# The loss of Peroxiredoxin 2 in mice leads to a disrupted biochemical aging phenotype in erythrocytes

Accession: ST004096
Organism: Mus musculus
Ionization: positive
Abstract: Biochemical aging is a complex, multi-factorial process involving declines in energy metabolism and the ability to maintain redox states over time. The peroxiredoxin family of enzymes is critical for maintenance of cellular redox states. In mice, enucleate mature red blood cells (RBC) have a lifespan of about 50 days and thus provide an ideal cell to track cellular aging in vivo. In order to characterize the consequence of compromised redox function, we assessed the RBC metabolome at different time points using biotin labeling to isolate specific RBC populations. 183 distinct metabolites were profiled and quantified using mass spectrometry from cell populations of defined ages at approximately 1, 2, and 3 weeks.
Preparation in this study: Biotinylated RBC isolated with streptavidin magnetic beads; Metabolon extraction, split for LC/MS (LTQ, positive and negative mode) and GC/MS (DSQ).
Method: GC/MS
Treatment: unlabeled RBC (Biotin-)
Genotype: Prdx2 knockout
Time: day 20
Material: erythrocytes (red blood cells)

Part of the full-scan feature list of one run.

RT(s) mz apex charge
214 141.1 4.6e5 -
214 87.1 4.4e5 -
214 115.1 4.1e5 -
214 113.4 3.8e5 -
214 130.2 3.7e5 -
214 54.1 3.6e5 -
214 68.1 3.4e5 -
219 72.1 4.1e6 -
219 87.1 3.2e6 1
219 58.1 2.5e6 -
219 86.3 5.3e5 -
219 55.1 4.9e5 -
220 74.1 6.3e5 -
220 73.0 5.5e6 -
220 130.1 4.0e6 1
220 158.1 8.0e5 1
220 59.1 6.1e5 1
221 116.1 3.8e5 -
222 281.1 2.0e6 1
222 86.1 8.9e5 -
223 219.8 3.1e6 -
223 262.2 2.3e6 -
223 218.8 1.8e6 -
223 190.1 1.1e6 -
223 132.1 1.1e6 -
223 130.7 7.2e5 -
223 146.1 6.4e5 -
223 95.1 5.5e5 -
223 217.1 4.7e5 -
223 58.1 4.4e5 -
223 218.0 4.1e5 -
223 116.1 4.0e5 -
223 193.1 3.6e5 -
223 221.1 6.4e7 1
223 73.0 6.1e7 1
223 263.2 7.0e6 1
223 133.0 5.6e6 1
223 205.1 5.0e6 -
223 147.1 4.1e6 1
223 175.1 4.0e6 1
